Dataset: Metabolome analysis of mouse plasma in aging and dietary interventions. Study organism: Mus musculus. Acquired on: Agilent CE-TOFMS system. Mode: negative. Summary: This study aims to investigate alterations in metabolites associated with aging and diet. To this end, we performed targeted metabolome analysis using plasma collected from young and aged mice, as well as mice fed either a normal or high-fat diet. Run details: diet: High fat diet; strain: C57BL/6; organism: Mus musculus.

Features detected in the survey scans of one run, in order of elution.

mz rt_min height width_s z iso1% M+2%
155.004 27.12 2.1e3 31 - - -
61.559 27.12 1.7e3 4 - - -
59.869 27.13 9.2e3 3 - - -
60.256 27.13 6.0e3 6 - - -
92.525 27.13 2.0e3 5 - - -
137.044 27.14 1.9e3 7 - - -
58.972 27.15 4.5e3 6 - - -
77.995 27.15 4.0e3 76 - - -
61.738 27.15 1.5e3 9 - - -
60.184 27.16 6.7e3 5 - - -
294.982 27.16 2.2e3 29 - - -
106.021 27.16 1.9e3 13 - - -
61.646 27.16 1.6e3 5 - - -
60.831 27.17 2.8e3 8 - - -
122.037 27.17 2.5e3 9 - - -
92.133 27.21 1.1e4 4 - - -
194.984 27.21 3.2e3 39 - - -
118.514 27.22 2.0e3 7 - - -
121.612 27.22 1.6e3 7 - - -
94.992 27.22 1.6e3 10 - - -
96.974 27.22 1.5e3 31 - - -
59.980 27.23 1.5e4 6 - - -
120.402 27.23 4.6e3 7 - - -
118.483 27.23 2.0e3 5 - - -
61.450 27.23 1.8e3 6 - - -
58.696 27.24 4.2e3 5 - - -
92.336 27.24 3.1e3 9 - - -
124.036 27.25 1.7e3 19 - - -
150.044 27.25 1.5e3 11 - - -
58.883 27.26 4.1e3 4 - - -
120.658 27.26 3.4e3 6 - - -
60.496 27.27 4.0e3 6 - - -
60.954 27.28 2.4e3 3 - - -
60.700 27.29 3.4e3 4 - - -
118.085 27.29 1.9e3 7 - - -
92.133 27.31 1.1e4 7 - - -
120.421 27.31 4.4e3 9 - - -
118.047 27.32 1.9e3 7 - - -
61.154 27.33 2.5e3 3 - - -
121.561 27.33 1.8e3 6 - - -
